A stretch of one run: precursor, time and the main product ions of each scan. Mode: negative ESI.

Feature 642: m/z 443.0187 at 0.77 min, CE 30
78.9189|3
80.9168|2
202.0788|8
203.0862|4
397.0257|100
398.0289|11
443.0183|5

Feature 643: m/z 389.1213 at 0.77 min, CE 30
78.9188|2
139.0763|4
183.0661|100
184.0695|6
202.0788|6
203.0863|3
205.0480|7
389.1212|5

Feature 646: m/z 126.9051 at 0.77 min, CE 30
95.9526|1
126.9051|100

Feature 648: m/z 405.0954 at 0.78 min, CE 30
139.0764|5
183.0662|100
184.0695|6
202.0788|12
203.0866|7

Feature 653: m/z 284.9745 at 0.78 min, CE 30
78.9188|3
139.0766|8
183.0663|100
184.0697|8
202.0788|30
203.0865|13
266.9640|2
284.9753|6

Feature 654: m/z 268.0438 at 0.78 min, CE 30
61.9882|3
72.9929|3
126.0559|3
139.0762|11
143.0818|3
183.0661|100
184.0692|6
202.0788|34
203.0857|14
268.0434|3

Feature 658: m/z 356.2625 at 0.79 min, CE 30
79.9573|5
80.9170|2
183.0664|9
201.0688|3
202.0788|100
203.0864|49
216.0741|2

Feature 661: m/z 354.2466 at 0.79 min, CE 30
78.9188|11
79.9574|7
80.9167|12
80.9651|7
93.0345|10
96.9600|6
116.0717|4
166.0620|4
196.0498|4
201.0724|4
202.0788|100
203.0859|45
274.0948|4
275.1657|3

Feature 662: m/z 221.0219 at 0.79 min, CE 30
79.9574|12
80.9653|2
88.9588|1
95.9526|3
96.9607|1
179.0477|1
188.0266|1
189.0260|1
192.1963|1
202.0788|35
202.1017|2
203.0864|18
221.0236|100

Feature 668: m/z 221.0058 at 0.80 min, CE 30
78.9188|2
79.9573|32
80.9656|7
95.9526|10
128.1717|3
178.9855|3
181.0290|3
189.0278|2
201.0712|4
202.0566|4
202.0788|100
202.1018|5
203.0864|48

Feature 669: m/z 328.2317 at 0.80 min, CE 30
59.0137|3
75.0094|3
79.0352|2
80.9169|4
122.9757|15
127.9143|3
162.9828|5
183.0662|18
202.0788|100
202.9778|2
203.0860|44

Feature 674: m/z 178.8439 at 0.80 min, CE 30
48.0474|2
66.0095|5
78.9593|2
79.1077|2
79.8867|2
80.9651|4
93.0208|2
99.9257|4
111.0308|2
134.9135|3
136.0150|3
136.0268|8
178.8443|100

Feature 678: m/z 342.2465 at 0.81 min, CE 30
80.9164|2
183.0667|4
201.0712|3
202.0788|100
203.0863|40

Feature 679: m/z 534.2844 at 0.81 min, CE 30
78.9592|3
139.0763|7
152.9958|2
168.0063|8
180.9912|4
183.0661|75
184.0703|4
202.0788|39
203.0859|19
205.0478|6
224.0332|3
270.0392|3
281.2485|100
282.2516|9

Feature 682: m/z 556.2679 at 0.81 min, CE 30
78.9592|6
152.9960|7
168.0069|10
180.9903|4
183.0661|5
202.0788|69
202.1023|4
203.0858|34
259.2431|9
261.0182|7
270.0393|8
302.2231|4
303.2329|100
304.2361|12

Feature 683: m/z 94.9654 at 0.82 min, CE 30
76.9699|100
77.9694|2

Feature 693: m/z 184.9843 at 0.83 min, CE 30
114.9582|7
135.9450|16
139.0763|19
140.0798|100
141.0817|10

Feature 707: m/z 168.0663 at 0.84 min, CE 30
40.0373|31
41.9986|61
68.9957|48
76.9704|39
96.9602|50
112.0405|40
125.0975|70
151.9988|44
168.0670|100

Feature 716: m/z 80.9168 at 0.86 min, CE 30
79.9572|1
80.9168|100
80.9652|2

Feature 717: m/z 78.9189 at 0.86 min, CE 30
78.9190|100

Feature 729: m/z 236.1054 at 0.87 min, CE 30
192.1152|15
202.0788|100
202.1025|5
203.0865|46
218.0944|7
236.1050|69

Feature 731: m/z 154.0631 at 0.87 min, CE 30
41.9986|2
45.9935|6
79.9574|5
80.9652|100
98.0010|10
111.0201|3
111.0816|3
139.0402|7
154.0641|5

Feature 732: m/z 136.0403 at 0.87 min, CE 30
109.9420|100

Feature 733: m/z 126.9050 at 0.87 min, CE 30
41.9985|1
79.9575|2
80.9652|1
83.0503|2
95.9524|1
126.9051|100

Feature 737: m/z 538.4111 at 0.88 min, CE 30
78.9187|2
78.9590|3
80.9166|3
99.0087|100
202.0788|72
203.0863|30
251.8150|2

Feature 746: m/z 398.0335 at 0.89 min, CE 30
202.0788|6
203.0859|2
352.0402|100
353.0435|13
398.0333|8

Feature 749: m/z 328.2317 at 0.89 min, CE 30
59.0138|4
61.8893|3
99.0386|3
122.9760|6
162.9828|4
183.0663|8
202.0788|100
203.0866|43
285.2602|4

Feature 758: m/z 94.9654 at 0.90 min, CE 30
76.9700|100
77.9695|2
94.9655|15

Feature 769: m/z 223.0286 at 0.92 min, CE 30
78.9591|1
113.0351|1
126.0560|2
149.0103|1
177.9912|1
202.0788|12
203.0858|5
206.9956|1
223.0284|100

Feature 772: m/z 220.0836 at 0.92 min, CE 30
78.9188|4
79.9573|5
80.9654|3
173.0820|8
178.9838|10
202.0788|100
203.0864|43

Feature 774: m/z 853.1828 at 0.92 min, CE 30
202.0788|82
203.0857|40
431.0667|27
451.0741|38
471.0811|43
491.0873|60
511.0950|72
531.1006|88
551.1066|100
552.1078|17
571.1127|94
591.1208|67
611.1255|51
631.1345|40

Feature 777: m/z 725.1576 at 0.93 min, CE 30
202.0788|71
203.0859|32
343.0539|18
363.0614|29
383.0676|40
403.0738|62
423.0808|70
443.0870|91
463.0939|100
464.0981|16
483.1004|79
503.1073|54
523.1124|45
543.1195|15

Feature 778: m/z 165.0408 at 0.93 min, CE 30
74.9908|4
121.0296|13
149.0097|100
150.0099|5
165.0409|34

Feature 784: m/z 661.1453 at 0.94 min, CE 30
202.0788|100
203.0862|42
299.0500|14
319.0558|26
339.0618|38
359.0682|64
379.0754|60
399.0814|88
400.0852|13
419.0880|85
439.0949|69
440.1012|15
459.1021|50
479.1082|40

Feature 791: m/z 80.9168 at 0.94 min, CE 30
79.9573|2
80.9167|100
80.9651|3

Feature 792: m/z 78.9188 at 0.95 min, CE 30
77.9696|1
78.9189|100
78.9667|1
79.0177|1

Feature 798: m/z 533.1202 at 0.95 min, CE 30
59.0139|9
60.9931|89
61.9884|7
80.9167|4
135.9454|4
152.9958|5
183.0669|8
202.0788|100
203.0862|47
255.2325|18
281.2494|6
311.0701|7
331.0761|4
351.0841|5

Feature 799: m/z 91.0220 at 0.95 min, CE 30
50.0037|27
74.9907|100
91.0223|87

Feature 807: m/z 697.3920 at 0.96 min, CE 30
99.0087|100
202.0788|15
203.0863|7

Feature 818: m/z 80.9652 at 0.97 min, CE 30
40.0192|7
80.9651|100

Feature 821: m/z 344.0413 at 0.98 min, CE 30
106.0423|12
119.0502|26
135.9451|23
137.9866|68
139.0763|10
159.9687|7
183.0656|100
184.0679|6
202.0788|33
203.0857|16
211.1128|48
212.1163|10
223.1127|10
299.2614|6

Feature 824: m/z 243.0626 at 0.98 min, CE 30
125.0722|3
126.0564|5
135.9451|3
139.0766|3
155.8466|3
159.0346|4
183.0661|34
184.0695|6
188.0413|37
198.1141|14
202.0788|100
202.1023|5
203.0865|42
209.7695|3

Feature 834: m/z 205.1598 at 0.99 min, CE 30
56.9956|2
70.9351|1
80.9655|2
100.9298|1
137.9407|1
139.9383|2
144.0199|7
179.0699|2
202.0788|39
203.0864|19
205.1597|100

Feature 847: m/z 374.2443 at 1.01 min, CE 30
202.0788|1
203.0857|1
374.2447|100

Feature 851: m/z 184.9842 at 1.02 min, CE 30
97.0660|3
114.9582|2
135.9451|16
139.0764|19
140.0799|100
141.0815|10

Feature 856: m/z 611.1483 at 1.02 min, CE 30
67.9065|5
80.9743|10
81.9721|4
99.0088|7
135.9452|19
137.9402|6
152.9961|8
192.0487|4
202.0788|35
203.0858|15
281.2489|4
339.1982|3
458.0787|4
611.1493|100

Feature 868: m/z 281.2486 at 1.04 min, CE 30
53.0358|2
58.0298|72
59.0330|3
85.0588|2
93.9975|2
196.7710|2
202.0788|40
202.1022|3
203.0868|18
224.0791|2
281.2447|100

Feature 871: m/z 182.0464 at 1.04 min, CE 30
112.9609|3
139.0762|100

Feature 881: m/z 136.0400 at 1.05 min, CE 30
109.9420|100

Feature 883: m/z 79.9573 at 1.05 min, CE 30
40.0192|2
79.9573|100

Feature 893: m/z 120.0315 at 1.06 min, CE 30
79.9573|100
89.9655|10
120.0311|3

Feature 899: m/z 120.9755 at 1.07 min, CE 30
79.9573|100
81.9531|4
89.9654|12

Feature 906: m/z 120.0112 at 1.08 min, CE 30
79.9573|100
89.9654|10

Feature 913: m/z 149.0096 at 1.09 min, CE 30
41.9985|2
46.9961|17
105.0711|100
106.0300|3
106.0745|5
114.9362|4
120.0322|2
122.9763|4
149.0100|50

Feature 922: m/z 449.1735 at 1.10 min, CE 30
78.9596|3
114.0865|2
119.9761|2
202.0551|6
202.0788|100
202.1022|5
203.0865|46
225.0078|16
226.0090|6
227.0063|7
253.2178|5
259.9169|2
329.1992|2
386.7070|2

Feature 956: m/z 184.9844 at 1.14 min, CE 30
97.0660|2
114.9581|21
135.9452|26
139.0764|17
140.0798|100
141.0822|8

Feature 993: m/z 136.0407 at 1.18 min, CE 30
109.9420|100

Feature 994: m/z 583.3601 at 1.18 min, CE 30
99.0088|100
202.0788|4
203.0862|2

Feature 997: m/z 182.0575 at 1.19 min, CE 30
112.9609|8
139.0762|100

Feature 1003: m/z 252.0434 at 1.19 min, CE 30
57.9757|27
70.0298|3
80.9652|3
125.0163|100
126.0203|4
152.0272|63
153.0309|4
166.0631|3
181.0060|5
201.0706|3
202.0788|88
202.1022|5
203.0860|40
209.1546|8

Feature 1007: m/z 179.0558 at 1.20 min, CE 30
66.0097|49
93.0210|42
111.0312|49
131.0268|33
135.0448|55
135.0818|40
136.0267|100
137.0097|48
152.0369|48

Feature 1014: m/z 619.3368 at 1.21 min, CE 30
99.0087|78
118.1064|2
152.9956|3
202.0551|5
202.0788|100
203.0857|37
583.3525|5

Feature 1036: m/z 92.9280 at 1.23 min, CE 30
65.0145|4
65.9985|1
66.0099|2
73.0115|1
74.9908|1
92.9280|100

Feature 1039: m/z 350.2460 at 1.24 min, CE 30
70.1008|3
96.9600|3
142.1809|2
184.9857|3
202.0788|100
202.1022|5
203.0858|49
333.2125|3
350.2453|7

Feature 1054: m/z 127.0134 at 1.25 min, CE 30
41.9985|11
79.9573|20
83.0499|10
85.0042|7
95.9523|17
99.9942|12
118.0338|6
127.0136|100

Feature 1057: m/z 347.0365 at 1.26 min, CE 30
61.9883|3
80.9652|5
126.0562|3
144.0667|4
169.0619|5
195.1143|6
202.0788|100
203.0858|45
207.1148|4
266.1510|25
267.1539|6
292.1328|5
310.1414|44
311.1439|11

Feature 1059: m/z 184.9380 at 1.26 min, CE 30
97.0658|4
114.9581|32
118.9923|3
135.9450|100
136.9487|2
139.0762|10
140.0798|58
141.0818|5

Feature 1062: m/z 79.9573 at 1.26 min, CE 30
40.0194|2
52.2814|2
79.9573|100

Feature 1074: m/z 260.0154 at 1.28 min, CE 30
79.9572|4
80.9652|29
98.0247|5
106.9806|4
135.9445|12
137.9406|7
184.9366|3
202.0788|100
203.0857|46
224.0379|7
260.0150|96

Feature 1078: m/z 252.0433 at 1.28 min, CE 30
57.9756|9
80.9652|2
125.0163|100
126.0196|5
152.0272|73
153.0307|3
181.0072|3
201.0706|2
202.0788|73
203.0861|31
209.1550|5

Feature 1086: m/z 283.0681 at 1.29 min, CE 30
57.9756|25
92.9280|29
155.0825|6
165.0672|7
166.0616|13
181.0063|11
192.0778|6
202.0788|100
203.0861|44
212.1040|9
222.1247|7
226.0278|38
240.1347|5
265.2271|13

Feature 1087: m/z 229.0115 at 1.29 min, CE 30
79.9813|2
91.0555|6
97.0406|3
113.0619|2
127.0134|65
128.0172|11
139.0137|6
144.0247|3
150.0556|4
183.0031|31
184.0061|9
201.0715|3
202.0788|100
203.0860|37

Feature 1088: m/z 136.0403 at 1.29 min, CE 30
109.9420|100

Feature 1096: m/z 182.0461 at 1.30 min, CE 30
112.9610|18
139.0764|100

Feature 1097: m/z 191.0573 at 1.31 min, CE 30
51.9032|27
56.0420|27
74.0074|49
80.9654|80
85.0411|100
97.0409|33
109.9425|96
110.0364|51
113.0358|47
139.0508|37
150.0192|52
157.0024|44
166.0626|80
176.0096|66

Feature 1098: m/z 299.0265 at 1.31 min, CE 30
92.9278|3
94.0514|2
150.9887|3
184.0150|2
200.1244|2
202.0788|100
203.0859|50
241.0857|5
266.9619|3
282.9953|48
283.9969|6
299.0263|69

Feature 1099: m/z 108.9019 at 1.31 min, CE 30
41.9986|5
56.9746|5
65.0146|7
66.0098|30
108.9020|100

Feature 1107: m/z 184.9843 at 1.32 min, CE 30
114.9582|14
118.9929|3
135.9451|100
139.0768|5
140.0800|24
141.0816|2

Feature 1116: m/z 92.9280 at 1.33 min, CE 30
65.0146|2
66.0098|1
92.9281|100

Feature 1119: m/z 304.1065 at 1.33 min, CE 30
61.9886|5
96.9001|3
113.0355|7
137.0731|3
143.0654|4
153.0682|4
155.9794|3
179.0701|4
180.0771|9
186.9346|4
202.0788|100
203.0858|45
224.0687|4
268.1314|6

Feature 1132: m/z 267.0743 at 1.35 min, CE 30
51.9104|3
92.9283|8
93.0379|3
96.9605|6
126.0563|4
144.0813|3
166.0625|5
187.2071|3
202.0788|100
202.1021|5
203.0865|48
208.0643|5
236.0410|3

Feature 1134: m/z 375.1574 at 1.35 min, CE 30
61.9885|8
78.9592|6
135.9449|4
202.0788|100
202.1021|6
203.0859|39
221.1197|4
226.9971|24
242.8963|3
284.9747|5
296.1631|4
339.1755|10
350.8221|3
357.0129|4

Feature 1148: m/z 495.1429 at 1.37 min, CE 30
73.0295|5
119.0505|7
135.0451|100
149.0604|18
163.0399|36
179.0348|99
180.0385|8
202.0788|93
203.0858|46
281.2489|14
309.0999|6
459.1654|46
459.2497|4
460.1695|10

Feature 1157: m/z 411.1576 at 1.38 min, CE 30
59.0137|3
59.9026|2
61.9885|10
64.0116|2
67.0675|2
90.0211|2
202.0788|100
203.0867|44
221.0005|2
243.1271|4
318.3936|3

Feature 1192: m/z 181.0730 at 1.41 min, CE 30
57.0722|49
122.9760|100
136.0972|49
137.0368|45
138.0321|49
138.0561|56
169.8478|52

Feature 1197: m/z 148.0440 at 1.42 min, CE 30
42.9917|49
65.0192|43
66.0098|100
92.0128|85
107.9266|48
119.0234|51

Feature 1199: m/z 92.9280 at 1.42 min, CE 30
65.0144|3
66.0097|3
92.9280|100

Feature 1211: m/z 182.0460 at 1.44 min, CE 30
112.9611|11
135.9710|10
138.0550|2
139.0765|100

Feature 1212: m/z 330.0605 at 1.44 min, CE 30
67.0043|3
82.0305|2
87.9727|5
140.9756|3
142.9734|4
158.0756|3
171.1039|3
202.0788|100
202.9768|3
203.0858|51
211.1343|4
229.1440|3

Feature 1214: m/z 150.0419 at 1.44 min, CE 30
41.9987|13
66.0099|22
79.0764|11
92.9279|91
94.0286|13
114.9361|54
122.9758|100

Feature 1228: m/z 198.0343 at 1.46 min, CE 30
72.9433|3
73.9706|92
74.0070|20
92.9284|4
117.0132|6
125.0164|100
126.0199|18
126.0560|3
127.0135|63
128.0179|4
137.0183|3
154.0244|9
155.0286|53
162.8391|2

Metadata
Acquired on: Thermo Orbitrap Exploris 120
Run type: pooled QC
This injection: material: Tumor cells; chromatography: HILIC; ACQUITY UPLC BEH Amide (150 x 2.1 mm, 1.7 μm)
Study: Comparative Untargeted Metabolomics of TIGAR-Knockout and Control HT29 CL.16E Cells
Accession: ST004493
